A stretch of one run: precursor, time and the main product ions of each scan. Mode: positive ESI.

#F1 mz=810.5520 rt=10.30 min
# m/z	relative abundance
89.0590	9
89.0679	2
131.0701	4
133.0872	25
175.0979	9
175.1101	2
177.1077	2
177.1137	6
177.1234	4
178.0096	2
193.1266	3
219.1200	2
221.1376	7
235.1301	2
247.2170	4
265.1590	4
265.1728	7
279.1673	2
291.2300	9
291.2426	4
322.2504	3
335.2550	3
335.2667	3
336.2635	3
397.2483	3
426.3275	3
631.2509	2
668.3902	2
681.3206	3
749.5118	4
793.4860	2
793.5255	27
794.5179	4
794.5398	15
795.5436	2
810.5562	100

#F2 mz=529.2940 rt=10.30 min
# m/z	relative abundance
171.1216	5
177.0937	5
247.1028	7
310.1516	7
365.1470	100
366.1585	11
383.1512	9
406.1707	7
437.2198	8
448.1541	5
488.2214	6
488.2400	22
489.2248	8
493.2700	8
507.7983	5

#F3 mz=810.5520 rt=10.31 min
# m/z	relative abundance
87.0456	4
89.0614	3
131.0706	2
133.0837	8
133.0919	7
175.0963	4
175.1187	1
177.1044	2
177.1143	6
191.1084	2
219.1238	1
219.1313	2
221.1422	3
247.2073	3
265.1613	3
274.2213	1
291.2335	11
305.2677	1
310.2081	1
317.2493	3
323.1815	1
335.2888	2
353.2104	1
353.2264	1
397.2391	2
397.2553	1
511.3634	2
558.2438	2
706.4910	2
710.2801	3
727.4778	5
729.3070	1
732.4107	2
793.5289	26
794.5358	13
810.5573	100

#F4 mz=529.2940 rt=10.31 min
# m/z	relative abundance
88.0272	12
133.0853	32
209.1191	23
251.1726	22
365.1403	100
365.1550	72
366.1457	26
371.1621	12
388.1081	13
406.1891	16
414.1336	17
488.2298	32
488.2498	33
489.2538	21

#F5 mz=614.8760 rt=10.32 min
# m/z	relative abundance
127.1541	27
144.0731	28
158.0921	28
166.0858	90
177.1014	25
187.9494	43
194.1181	37
196.1030	25
232.1417	30
241.0788	25
247.2157	66
271.0953	27
283.0467	100
283.8409	30
303.2251	36
333.0600	38
348.0195	26
349.2907	67
371.1606	63
417.0265	34
473.3262	37
485.3122	32
487.2206	25
497.2776	26
537.3159	26
538.3146	48
541.8359	26
556.2901	52
565.2401	26
570.1590	30
570.2686	29
572.9994	62
581.3260	27

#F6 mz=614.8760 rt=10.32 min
# m/z	relative abundance
89.0608	60
117.0978	32
121.0655	54
133.0847	68
161.1070	35
188.1086	36
209.1227	32
221.1451	65
247.2106	49
248.2127	30
289.1780	36
309.2005	49
364.1781	30
377.2576	32
441.2628	42
445.9273	33
448.8151	39
452.6544	43
456.2207	100
518.1807	36
538.2270	32
559.3084	41
569.3020	33
573.3294	29
594.3527	59
601.2982	42

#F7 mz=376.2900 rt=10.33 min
# m/z	relative abundance
71.0770	18
133.1072	100
143.0057	26
174.0212	24
179.0688	18
191.1963	30
195.9749	19
203.0281	32
214.8530	20
223.2112	32
240.2704	19
254.8342	33
272.2506	24
288.9906	26
293.1184	18
295.2157	19
313.0959	20
318.1834	33
318.2000	18
318.2768	37
319.1313	21
322.2579	19
335.1349	18
335.1489	46
335.2062	21
335.2598	38
336.1614	20
336.2270	22
336.2383	27
340.2911	20
348.1974	20
358.3179	18
373.0807	20

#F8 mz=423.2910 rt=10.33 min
# m/z	relative abundance
95.0835	5
112.1105	4
121.0989	4
138.0830	6
161.1031	4
167.1393	4
186.8585	5
195.0666	4
229.9121	4
250.1786	100
250.1903	27
251.1156	5
251.1702	5
251.1846	4
263.1685	14
263.1813	7
280.1905	4
281.1762	12
281.1869	14
282.1733	4
288.0312	3
300.9410	5
321.1612	5
321.6718	8
324.2326	6
327.1403	3
335.0898	7
341.1567	4
364.3552	4
365.2475	3
376.3186	82
377.3214	19
383.2119	4
393.3127	4

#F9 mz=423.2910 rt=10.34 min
# m/z	relative abundance
69.0690	6
99.0844	6
106.0691	5
123.1138	5
167.0455	10
173.0087	10
198.9356	5
220.9497	5
228.1151	6
228.1862	7
232.0237	9
241.1315	11
250.1765	100
258.0379	6
263.1737	15
263.1857	12
264.1649	5
264.1826	23
281.1854	77
282.1915	13
297.2027	14
308.2324	8
314.1494	7
337.1344	5
338.2196	7
351.2065	7
367.0026	5
376.3108	29
376.3261	47
376.3372	20
377.3052	6
377.3272	20
382.2026	7
383.1624	17
406.2832	6
407.4057	6

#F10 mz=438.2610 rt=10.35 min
# m/z	relative abundance
59.0496	38
90.0664	48
145.1110	100
225.0148	41
235.1994	74
251.9359	39
265.1474	39
269.0725	41
287.2073	41
292.2411	90
310.7599	44
315.1615	51
315.8014	39
355.1300	38
357.3422	69
370.9629	44
371.1709	67
378.4067	44
398.3091	46
407.1963	38

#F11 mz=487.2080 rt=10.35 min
# m/z	relative abundance
114.8966	6
121.0704	7
142.9431	17
208.0516	11
251.0887	8
257.2711	6
284.7817	5
319.2292	7
346.1020	7
347.1679	8
365.1453	100
367.2844	9
368.1816	5
368.2878	20
371.1570	7
373.3929	4
391.3120	4
406.1822	5
407.1416	6
411.3867	7
424.2983	4
429.3221	5
436.2439	5
447.2474	9
451.2920	7
453.0821	7
469.2502	6
469.2788	8
470.3072	5

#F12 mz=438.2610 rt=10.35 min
# m/z	relative abundance
117.0914	80
156.1250	49
251.8424	47
357.1492	78
374.2209	100

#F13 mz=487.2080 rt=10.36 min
# m/z	relative abundance
91.0569	5
151.0379	7
235.9499	7
290.7472	16
319.1338	5
350.7581	5
365.1478	100
367.2342	6
367.2819	9
371.1718	5
383.1429	6
383.2658	10
391.0399	9
404.9476	7
406.1306	5
406.1848	9
406.2177	8
410.3579	8
443.2117	7
446.3003	7
447.2462	5
457.7873	13
468.4239	5

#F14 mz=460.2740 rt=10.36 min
# m/z	relative abundance
89.0505	33
89.0576	35
90.0674	33
130.0312	63
143.0858	35
163.0715	47
182.0599	43
195.1195	35
211.1464	33
226.0878	42
269.1835	37
282.1603	42
306.1693	33
317.0227	42
339.1665	45
341.0433	33
352.3005	33
363.3008	37
375.1828	47
419.2167	37
420.2713	58
425.2935	38
442.3967	33
448.3890	100

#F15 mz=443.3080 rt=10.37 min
# m/z	relative abundance
109.1013	43
123.0825	38
137.0669	68
191.1006	29
194.8767	36
197.1090	31
201.1642	28
219.2126	28
228.1465	46
231.0890	29
241.8289	39
267.1121	33
275.1111	29
289.1660	68
292.1225	65
311.2955	36
312.2842	44
313.1038	31
315.1685	75
342.0684	35
357.1194	28
359.2007	29
360.3683	28
361.0523	35
361.1244	33
362.2643	39
363.0499	38
380.2723	68
385.1703	38
385.2910	82
386.3060	59
403.2077	33
407.3004	29
414.3546	46
425.3143	39
425.3676	100

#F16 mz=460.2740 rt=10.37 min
# m/z	relative abundance
79.0563	64
122.0669	42
130.0495	56
177.1060	47
177.1313	58
223.1399	53
240.9993	49
245.1452	49
259.1289	47
262.1484	53
287.1349	56
291.2484	44
315.2385	73
324.3204	80
324.3374	69
339.0716	82
343.1878	53
361.8100	53
363.0034	64
363.1811	44
375.1053	53
379.0995	44
398.1174	64
398.2016	64
403.1613	44
419.2706	51
419.2937	87
437.9181	64
442.3603	100

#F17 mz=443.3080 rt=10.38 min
# m/z	relative abundance
80.9539	23
126.9796	85
152.0478	27
160.9865	22
172.9454	23
174.0727	23
193.0856	30
203.0795	26
234.9978	25
261.1382	56
275.1032	20
294.2266	50
300.2319	27
301.1498	32
339.0371	20
339.3120	25
343.2065	20
357.0543	26
362.2848	27
362.8590	100
370.2523	23
372.7137	24
385.1970	20
385.2964	84
386.3006	57
388.1770	31
395.2822	20
402.2422	31
402.2842	48
403.2599	22
403.2828	30
403.3215	52
405.2035	25
425.3054	24
429.2805	26
440.1286	20

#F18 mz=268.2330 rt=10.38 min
# m/z	relative abundance
88.0756	7
102.0932	17
116.1055	4
186.1859	100
187.1922	13

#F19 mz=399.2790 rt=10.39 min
# m/z	relative abundance
98.9890	50
110.0688	45
127.0007	48
127.0130	43
139.1093	71
163.1540	52
165.0406	50
166.1649	55
239.0897	64
247.0636	48
278.0544	93
289.1959	48
292.9634	62
315.1580	45
329.8911	45
357.0235	43
359.1430	100
359.1567	55
359.2144	67
370.2123	43
380.1115	43
381.2838	50
382.2032	76

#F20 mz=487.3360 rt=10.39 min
# m/z	relative abundance
107.9654	7
112.1102	10
116.0700	7
202.0779	14
209.0453	20
217.0973	8
217.1099	8
218.0817	8
235.8531	8
266.8553	14
269.1179	8
293.1622	9
305.0634	8
320.0273	10
321.1662	15
328.8057	7
337.1086	7
337.2368	8
343.2343	13
345.2574	8
364.7476	10
365.0708	7
365.1465	100
368.2813	13
371.1716	24
377.1918	7
397.8170	8
405.1570	25
407.0245	10
415.3094	8
425.3210	12
425.3530	8
427.2443	7
442.2887	11
443.2962	8
450.2403	9

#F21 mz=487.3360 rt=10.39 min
# m/z	relative abundance
103.0402	28
107.9668	22
147.0600	25
165.0945	28
226.1426	21
228.1048	55
229.0202	29
253.1428	35
254.0337	46
277.8474	25
278.8382	24
281.1242	21
282.1837	38
308.2658	25
310.2183	25
312.9836	21
318.2040	42
323.8065	31
343.0657	28
346.9273	25
365.1270	24
365.1516	100
384.2238	35
397.7149	39
406.0088	31
407.0657	29
415.7940	26
418.1287	28
429.3261	22
446.2486	29
446.3212	22
470.3191	35

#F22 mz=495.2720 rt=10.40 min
# m/z	relative abundance
89.0625	61
134.0997	50
184.8422	65
223.0919	83
231.1481	39
258.8195	54
271.9490	52
289.1429	54
295.1935	56
299.0621	52
306.8235	50
330.9703	67
331.3301	56
334.1487	85
339.2093	46
344.0894	52
350.2353	46
365.1295	41
372.1042	80
379.1109	46
395.7401	43
397.0634	56
413.8609	43
414.8332	70
429.0054	72
432.3539	41
434.1950	85
444.2630	48
449.2740	41
451.2082	56
454.3053	46
460.3142	39
463.2519	52
477.0215	100

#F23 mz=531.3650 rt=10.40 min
# m/z	relative abundance
83.0517	36
107.9650	26
155.1000	25
164.1236	24
221.0923	24
243.1590	62
266.3038	49
272.2308	32
279.0942	28
301.2532	24
333.1408	28
350.9830	28
367.1443	25
368.0934	39
409.1322	86
412.3065	42
432.3980	25
449.1763	28
449.2391	25
449.4015	34
452.8617	45
453.1138	26
469.3279	24
475.2838	26
487.3603	31
490.2921	24
492.2880	38
502.3250	24
513.1786	35
513.2990	25
513.9517	31
515.4543	24
517.3211	100
529.0628	34

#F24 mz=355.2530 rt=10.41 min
# m/z	relative abundance
115.0533	21
118.8424	20
132.0940	31
145.0966	22
160.9930	26
164.8727	26
164.8788	27
166.8704	21
180.8688	22
187.0301	44
187.0994	47
193.1201	21
207.1341	27
210.8885	71
215.0632	26
215.0753	26
222.9051	19
225.1058	19
225.1228	100
254.1546	22
254.8589	61
254.8805	61
256.8661	27
262.0795	22
265.1697	23
272.8719	27
284.0683	19
285.1995	20
286.2499	28
314.2574	56
315.0689	21
315.2421	79
315.2520	81
333.6898	23
337.2186	20
338.1136	21

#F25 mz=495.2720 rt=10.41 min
# m/z	relative abundance
90.0674	49
97.1042	51
111.0412	42
112.1137	49
113.0661	80
135.1228	42
145.0910	100
194.1997	47
201.1183	47
220.9980	42
241.2229	58
283.1759	47
313.3810	62
320.9340	42
359.2130	44
393.2213	53
395.1590	58
395.1867	44
399.2351	42
427.1224	53
435.3381	56
437.2496	44
447.0859	67
450.3586	42
455.1300	64
455.3027	49
460.2844	82
467.3005	53
476.5020	44
477.2205	42

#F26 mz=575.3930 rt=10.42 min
# m/z	relative abundance
149.1357	83
185.0818	31
201.0419	61
202.0827	36
230.1207	36
261.8047	31
297.2304	36
297.2393	60
354.8639	44
360.2125	47
412.2584	53
438.2457	41
439.9256	34
449.2032	31
449.2654	32
459.2357	34
464.4084	58
475.0627	31
485.8046	39
494.2528	31
515.3298	100
528.7646	41
529.3154	51
529.4211	42
534.8839	42
536.2227	54
536.2459	73
554.3243	31
566.8159	49
573.4374	51

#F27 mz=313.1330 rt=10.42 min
# m/z	relative abundance
81.0712	8
93.0694	12
133.1013	11
134.0536	7
137.8928	6
143.0803	8
149.0283	6
156.9982	6
169.0986	6
178.9738	6
188.9097	6
195.0784	7
211.0576	57
212.0692	39
223.0532	7
223.1292	6
225.0683	21
225.0809	36
226.0826	30
226.0930	13
229.1418	7
239.0934	62
240.1021	25
249.1204	13
251.1333	7
253.1055	51
254.1045	10
254.1303	8
255.0344	7
267.1194	13
281.1339	8
296.1598	100
296.2206	16
297.1684	22
298.1441	9
301.8941	8

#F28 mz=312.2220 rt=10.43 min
# m/z	relative abundance
93.0319	14
121.1013	15
130.1236	18
133.1009	17
138.0591	16
141.1491	28
149.0616	25
169.1004	28
171.9471	27
182.1547	14
185.1249	14
197.0411	26
211.0547	28
212.0671	64
219.2490	14
225.0722	52
225.0797	100
226.0759	34
228.1077	14
229.1191	25
231.0418	20
237.1280	14
239.0831	29
239.0923	15
242.1508	19
253.1092	80
254.1099	27
255.1809	15
267.1252	28
281.1367	15
284.2061	16
294.1380	21
294.1594	48
294.2208	18
296.1592	97
296.1754	35

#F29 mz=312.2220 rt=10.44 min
# m/z	relative abundance
78.0498	8
95.0819	6
130.0804	6
143.0872	12
147.1156	6
149.0556	11
176.1181	8
188.1068	6
197.0422	14
198.1293	6
202.1289	6
209.1146	6
211.0598	15
211.0711	19
212.0625	11
225.0665	33
225.0784	100
226.0829	23
230.1555	14
234.0512	8
239.0929	55
239.1055	16
240.0907	14
244.1273	17
247.1505	11
253.1062	12
254.1111	6
267.1189	11
267.1367	8
270.1903	14
282.2244	6
295.2899	9
296.0799	7
296.1465	13
296.1608	43
296.1757	13

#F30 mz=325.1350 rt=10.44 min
# m/z	relative abundance
81.0693	5
93.0732	6
97.0668	6
103.0598	5
110.0374	13
142.0873	10
157.8573	5
159.0914	9
172.1108	6
193.1237	6
198.0548	8
207.1117	5
209.0500	6
212.0663	7
213.1145	7
215.8957	16
225.0634	6
226.0815	7
239.0898	6
239.1549	7
241.1066	5
250.0737	8
251.0920	30
261.1673	5
265.1185	11
266.1938	14
276.1947	6
279.1044	9
279.1349	7
285.1120	28
294.1244	7
308.1617	100
308.1725	23
309.1683	11
309.1808	8
321.1017	18

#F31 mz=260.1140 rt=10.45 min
# m/z	relative abundance
106.0188	13
125.0587	11
136.9191	11
141.0125	10
147.1107	12
155.0854	14
160.0214	10
161.0887	15
162.9707	12
172.1209	11
178.9698	19
201.0577	48
205.1026	16
216.0891	23
219.1193	17
244.1120	26
245.1208	100
245.1304	61
245.1459	13
246.1227	28
251.0449	11
255.2975	10
258.1298	10
260.1176	34

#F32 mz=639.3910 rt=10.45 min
# m/z	relative abundance
100.0824	5
101.1020	8
117.0928	19
208.1656	6
243.2209	12
259.2119	13
286.9503	4
297.2566	8
301.0717	6
316.2081	7
319.1476	6
329.0445	5
331.7681	4
347.2094	6
361.3080	4
376.2336	5
388.9808	6
419.8508	7
472.2344	6
498.3893	6
512.4540	4
513.4470	7
530.1248	5
557.2117	5
557.2632	7
558.2686	4
558.2805	11
567.3275	8
571.9631	6
577.2529	19
620.0425	5
620.3994	5
622.4179	6
628.3413	5
628.9488	9
639.3951	100

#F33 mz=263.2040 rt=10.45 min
# m/z	relative abundance
67.0542	100
67.0600	24
71.0903	23
81.0656	50
81.0721	89
82.0724	37
91.0480	29
93.0621	35
95.0527	34
95.0838	79
101.9822	18
105.0676	19
105.0769	46
107.0908	66
108.0910	34
119.0857	18
121.0957	18
135.1138	22
135.1241	27
147.1153	56
168.1515	20
193.0952	40
207.1068	62
221.1244	37
222.1257	20
222.1360	21
223.1852	19
233.1161	22
234.0981	20
235.0549	24
245.2294	20
246.0702	41
248.0689	20
248.1500	20
249.0519	20
249.1178	20

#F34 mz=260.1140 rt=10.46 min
# m/z	relative abundance
85.0259	9
93.0704	9
111.0843	9
120.0516	12
136.9340	11
137.9661	14
146.0932	9
150.9631	16
165.0246	12
178.0632	14
218.1069	9
219.0527	11
232.1176	11
243.0963	9
244.0991	12
244.1096	9
244.1224	13
245.1181	100
246.1195	10
246.1280	8
260.1180	9

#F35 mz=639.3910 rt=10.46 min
# m/z	relative abundance
99.0704	46
115.0773	46
117.0891	49
129.0560	64
157.1187	51
164.1103	56
183.1736	56
242.1207	51
251.1821	62
301.0779	56
346.3389	51
379.1186	100
395.1859	54
402.2429	95
404.3491	49
434.0445	49
454.2640	51
461.2863	46
473.1827	46
473.2361	46
475.2908	72
489.1383	51
498.3793	74
503.8601	46
516.6712	46
541.1514	74
553.0678	54
579.3771	46
595.3634	46
598.3329	51
607.8118	62
616.7626	46
617.3724	46
623.0775	59

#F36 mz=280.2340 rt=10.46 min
# m/z	relative abundance
67.0568	58
69.0692	41
79.0545	37
79.0622	22
81.0704	98
83.0863	36
91.0503	16
91.0576	46
93.0691	64
93.0761	17
95.0852	100
95.0910	63
96.0893	20
97.0661	16
97.1020	39
100.0778	24
105.0710	23
107.0864	44
109.1026	64
111.0840	22
119.0857	39
121.0963	18
121.1044	27
123.0797	18
123.1194	30
128.1066	20
133.1012	41
134.1054	15
135.1211	19
137.0990	14
147.1174	51
181.1625	13
198.1827	13
201.0429	24
202.0505	82
202.0628	18

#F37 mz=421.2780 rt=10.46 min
# m/z	relative abundance
164.0990	3
226.1840	7
250.1787	8
257.1153	4
263.1758	8
264.1921	14
281.1868	14
282.1890	4
335.3005	4
353.3405	3
374.3053	100
375.3094	13
375.3280	11
381.1945	5

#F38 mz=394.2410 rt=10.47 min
# m/z	relative abundance
69.0411	9
71.0828	6
89.0588	19
93.0346	6
133.0974	13
149.1366	6
151.0956	7
165.0826	14
173.1429	20
183.1133	7
197.1304	10
199.1543	14
199.9227	7
238.1232	7
239.1767	50
239.1873	68
241.1993	11
249.1382	8
250.1659	7
251.1734	7
266.1959	8
267.1937	14
270.1536	7
284.1972	34
284.2059	15
285.1777	12
312.1977	100
312.2101	25
313.1499	10
313.1966	12
332.2361	6
335.2256	11
349.7573	10
353.0638	16
366.2906	15
386.9294	6

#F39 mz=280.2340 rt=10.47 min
# m/z	relative abundance
55.0614	6
67.0523	11
67.0567	12
77.0395	7
79.0549	14
81.0700	52
83.0857	17
91.0530	21
93.0721	17
95.0862	100
97.0647	12
97.1007	13
97.1054	13
100.0803	9
105.0678	21
105.0756	8
107.0860	18
109.1024	33
111.0770	6
119.0835	13
119.0900	22
121.1023	16
123.1174	19
123.1252	7
133.0994	28
133.1070	8
135.1177	11
137.1287	7
147.1154	14
147.1245	7
161.1307	17
175.1540	10
201.0500	23
202.0512	59
245.2324	16
263.2407	15

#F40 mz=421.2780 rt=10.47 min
# m/z	relative abundance
85.1002	4
89.0585	5
101.0691	4
109.1020	3
135.1196	4
206.1534	3
221.1349	3
236.1537	6
243.0794	6
250.1796	7
263.1753	24
265.1856	10
265.2000	12
276.1944	5
281.1786	14
281.1919	21
293.1753	5
298.8285	6
310.2954	4
322.2808	3
329.1543	4
335.1845	6
340.3594	6
364.2756	4
374.3021	100
375.3083	19
378.2894	4

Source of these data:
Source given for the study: cover crops
Preparation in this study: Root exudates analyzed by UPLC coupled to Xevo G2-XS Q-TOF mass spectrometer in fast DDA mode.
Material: root exudate
Study: CoverCrop RootExudates LCMS/MS DDA
